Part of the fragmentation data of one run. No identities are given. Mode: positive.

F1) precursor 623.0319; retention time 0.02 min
Top (above 50% of base peak): 540.0029 623.0322. High (15-50%): 393.9630 413.9697 455.9823 475.9879 477.9846 558.0145. Mid (4-15%): 289.9303 291.9255 331.9433 333.9366 351.9502 353.9460 395.9591 415.9655 457.9781 541.0045. Low (below 4%): 269.9209 290.9129 311.9333 373.9543 478.9847.

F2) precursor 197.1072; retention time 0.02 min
Top (above 50% of base peak): 154.0482. High (15-50%): 70.0259 98.0256 124.0825 132.9301 153.0404 169.1093 197.1071. Mid (4-15%): 72.0427 72.8972 98.9422 100.0430 106.9752 108.9264 111.9977 116.9556 120.9792 124.9896 125.0863 141.1113 142.9261 146.9961 150.9420 155.0044 155.0524 155.9477 168.9543 180.0779 195.0936. Low (below 4%): 71.0277 126.0125 127.0576 130.9697 137.0455 167.0023.

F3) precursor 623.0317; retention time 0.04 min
Top (above 50% of base peak): 540.0037 623.0320. High (15-50%): 393.9633 455.9824 475.9898 477.9854 558.0150. Mid (4-15%): 289.9301 329.9465 331.9437 333.9386 351.9499 413.9699 415.9646 457.9788 541.0074. Low (below 4%): 309.9410 395.9605.

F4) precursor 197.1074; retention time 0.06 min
Top (above 50% of base peak): 124.0816 154.0476. High (15-50%): 70.0270 72.0431 98.0261 132.9286 141.1118 150.9430 153.0405 169.1081 197.1076. Mid (4-15%): 98.9425 100.0418 111.9971 113.0386 118.9788 124.9906 126.0495 134.9678 136.9896 146.9972 148.9897 152.0803 153.1112 155.0048 155.0522 158.9543 169.0698 173.9626 180.0807. Low (below 4%): 120.9793 138.9888 195.0903.

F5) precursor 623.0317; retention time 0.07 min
Top (above 50% of base peak): 540.0043 623.0322. High (15-50%): 393.9624 415.9665 455.9823 475.9898 477.9855 558.0151. Mid (4-15%): 269.9212 289.9296 331.9449 351.9503 353.9467 413.9703 457.9788 478.9812 541.0060. Low (below 4%): 125.9620 290.9148 291.9251 373.9554 395.9600.

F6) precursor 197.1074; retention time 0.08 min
Top (above 50% of base peak): 154.0472. High (15-50%): 70.0270 72.0435 98.0265 98.9420 124.0820 132.9293 141.1115 153.0398 169.1085 197.1062. Mid (4-15%): 70.9177 72.8977 83.9793 100.0426 111.9956 116.9563 124.9909 130.9708 136.9901 137.0451 142.9248 146.9967 148.9470 150.9431 152.0799 155.0490 180.0777. Low (below 4%): 126.0510 134.9681 138.9914 148.9870.

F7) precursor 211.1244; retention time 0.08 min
Top (above 50% of base peak): 70.0265 98.0265 138.0993 154.0480 211.1238. High (15-50%): 86.0618 104.9806 114.0601 116.9830 122.9930 134.9947 183.1273. Mid (4-15%): 83.9812 98.9414 98.9683 111.9957 113.0395 114.9662 126.0493 127.0560 130.9736 132.9793 148.9846 149.0108 153.0069 153.0405 155.0501 155.1302 161.0124 164.9607 166.0981 167.1292 174.9615 194.0972 197.1054 209.1085.

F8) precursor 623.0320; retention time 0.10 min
Top (above 50% of base peak): 540.0034 623.0317. High (15-50%): 393.9625 455.9824 475.9892 477.9843 558.0142. Mid (4-15%): 289.9293 331.9419 351.9500 353.9460 395.9573 413.9701 415.9656 457.9785 541.0067. Low (below 4%): 287.9336 478.9843.

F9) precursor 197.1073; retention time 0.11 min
Top (above 50% of base peak): 154.0477. High (15-50%): 70.0265 98.0267 100.0421 124.0818 153.0398 169.1091 197.1069. Mid (4-15%): 72.0428 98.9430 111.9517 124.9904 125.0838 132.9288 136.9926 141.1110 150.9430 152.0815 155.0502. Low (below 4%): 114.9157 180.0775.

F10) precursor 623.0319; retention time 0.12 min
Top (above 50% of base peak): 540.0040 623.0316. High (15-50%): 393.9636 455.9818 475.9900 477.9860 558.0148. Mid (4-15%): 125.9620 269.9222 289.9308 290.9139 291.9252 329.9475 331.9424 351.9507 353.9455 413.9702 415.9665 457.9777 541.0070. Low (below 4%): 287.9326 333.9398.

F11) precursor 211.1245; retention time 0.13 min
Top (above 50% of base peak): 70.0272 98.0258 122.9940 138.1003 154.0478 211.1241. High (15-50%): 86.0607 104.9805 114.0600 116.9819 134.9955 153.0385 155.0529 155.1273 166.0962 183.1264. Mid (4-15%): 72.0061 92.9848 98.9690 110.0273 110.9767 111.9944 112.9866 127.0567 130.9711 132.9781 136.0035 137.0078 137.0430 146.9981 148.9882 149.0105 150.9409 161.0132 169.1072 194.0959.

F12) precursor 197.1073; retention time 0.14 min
Top (above 50% of base peak): 124.0821 154.0483. High (15-50%): 70.0264 98.0260 153.0412 169.1093 197.1071. Mid (4-15%): 72.0418 92.9859 98.9426 100.0421 111.9948 124.9883 126.0472 132.9286 136.9895 137.0435 141.1106 150.9384 152.9799 155.0023 155.0537 180.0766. Low (below 4%): 120.9762 127.0576 130.9729 146.9952.

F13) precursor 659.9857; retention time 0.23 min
Top (above 50% of base peak): 191.0552 207.0294 235.0393. High (15-50%): 112.8638 122.8934 219.0626 223.0061 442.2000 458.1675 506.1969 522.1719 585.2770. Mid (4-15%): 96.8883 106.9178 114.8613 175.0951 180.8774 200.0176 232.8745 245.9361 248.8518 254.8819 260.8264 261.1007 365.0996 387.1613 430.1922 507.1990 515.2507 527.1572 529.2692 592.2957 601.2540 615.2477 657.3278 658.3258.

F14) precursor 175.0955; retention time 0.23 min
Top (above 50% of base peak): 70.0266. High (15-50%): 130.0684. Mid (4-15%): 82.9437 84.0083 84.0444 100.9755 102.9919 112.0535 114.9918 116.0387 118.0554 118.9893 121.0040 133.0060 137.0000 151.0208 175.0970. Low (below 4%): 68.0091 96.9818.

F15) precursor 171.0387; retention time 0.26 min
Top (above 50% of base peak): 171.0383. High (15-50%): 70.0270 84.0455 110.0400 134.0312 155.0345. Mid (4-15%): 72.0412 83.0248 93.0103 106.9144 111.0417 118.0556 123.0369 130.9701 135.0364 139.0340 142.9391 148.9857 151.0601 152.0442 169.0542 169.1107.

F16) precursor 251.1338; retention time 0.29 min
Top (above 50% of base peak): 195.0915. High (15-50%): 110.0396 125.0415 167.0937. Mid (4-15%): 98.0265 178.1109 194.1073 196.0947 251.1337. Low (below 4%): 70.0264 122.0665 166.1094.

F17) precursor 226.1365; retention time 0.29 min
Top (above 50% of base peak): 125.0415 154.0481 209.1085. High (15-50%): 181.1109. Mid (4-15%): 70.0265 84.0450 98.0265 112.0442 126.0460 127.0572 153.0399 210.1111 211.1235 226.1368. Low (below 4%): 99.0583 136.0842 138.0999.

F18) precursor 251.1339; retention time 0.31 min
Top (above 50% of base peak): 195.0913. High (15-50%): 110.0395 125.0414 167.0936. Mid (4-15%): 70.0263 98.0267 178.1107 194.1072 251.1336. Low (below 4%): 93.0105 122.0663 166.0366 166.1096 196.0946.

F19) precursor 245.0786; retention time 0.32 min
Top (above 50% of base peak): 181.0742. High (15-50%): 125.0412. Mid (4-15%): 70.0260 84.0090 110.0396 153.0764 182.0782. Low (below 4%): 84.0445.

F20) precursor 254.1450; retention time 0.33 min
Top (above 50% of base peak): 195.0914. High (15-50%): 125.0414 167.0935. Mid (4-15%): 98.0264 166.1097 194.1073 196.0946 254.1446. Low (below 4%): 70.0267 122.0665 168.0970.

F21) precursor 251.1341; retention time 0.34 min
Top (above 50% of base peak): 195.0913. High (15-50%): 110.0396 125.0414 167.0935. Mid (4-15%): 98.0264 166.1098 178.1105 194.1072 251.1335. Low (below 4%): 70.0266 122.0667 166.0366 196.0946.

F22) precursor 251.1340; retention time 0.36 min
Top (above 50% of base peak): 195.0915. High (15-50%): 110.0396 125.0414 167.0937 194.1073. Mid (4-15%): 98.0265 166.1093 178.1109 251.1338. Low (below 4%): 70.0264 122.0663 196.0950.

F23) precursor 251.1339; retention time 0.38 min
Top (above 50% of base peak): 195.0915. High (15-50%): 110.0396 125.0416 167.0937 194.1072. Mid (4-15%): 98.0265 122.0666 166.1094 178.1108. Low (below 4%): 70.0265 196.0950 251.1336.

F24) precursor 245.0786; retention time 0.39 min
Top (above 50% of base peak): 181.0744. High (15-50%): 125.0413. Mid (4-15%): 70.0268 84.0449 110.0395 153.0762 182.0773. Low (below 4%): 84.0081.

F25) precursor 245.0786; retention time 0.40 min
Top (above 50% of base peak): 181.0743. High (15-50%): 125.0415. Mid (4-15%): 70.0267 84.0445 110.0395 153.0765 182.0776.

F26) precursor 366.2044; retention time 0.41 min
Top (above 50% of base peak): 110.0395 166.0367. High (15-50%): 178.1107 223.1367 234.1057 235.1023 251.1337. Mid (4-15%): 86.0610 111.0421 120.0510 136.0482 138.0387 156.0509 167.0392 181.0749 190.1126 221.0844 249.0812 252.1372 253.1138. Low (below 4%): 95.0263 116.0399 176.0588 236.1051.

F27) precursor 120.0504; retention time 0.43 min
Top (above 50% of base peak): 103.0211. High (15-50%): 77.0014 91.0195. Mid (4-15%): 95.0150 102.0144 104.0253 105.0114 118.0345 120.0499. Low (below 4%): 78.0056 80.9976 93.0238.

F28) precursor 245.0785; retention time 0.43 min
Top (above 50% of base peak): 181.0743. High (15-50%): 125.0414. Mid (4-15%): 70.0267 110.0394 153.0763 182.0775.

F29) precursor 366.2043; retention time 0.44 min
Top (above 50% of base peak): 110.0396 166.0366. High (15-50%): 120.0505 178.1109 223.1364 234.1060 235.1025 251.1339. Mid (4-15%): 86.0607 111.0421 138.0391 156.0514 166.0618 167.0392 181.0746 190.1120 199.0872 221.0843 249.0823 252.1372 253.1131. Low (below 4%): 95.0267 116.0400 153.0762 176.0587 179.1141.

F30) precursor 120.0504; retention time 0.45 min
Top (above 50% of base peak): 91.0195 103.0213. High (15-50%): 77.0015. Mid (4-15%): 80.9978 95.0148 102.0130 104.0250 105.0124 118.0353 120.0517. Low (below 4%): 117.0285.

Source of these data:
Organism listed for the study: Skin microbe isolates
Instrument: impact HD
Medium: TSB
Material: culture extract of skin isolate
Setting: human skin isolate
Extract: SPE HLB, 100% MeOH elution
Dataset: Human Skin Microbiome Isolates
MassIVE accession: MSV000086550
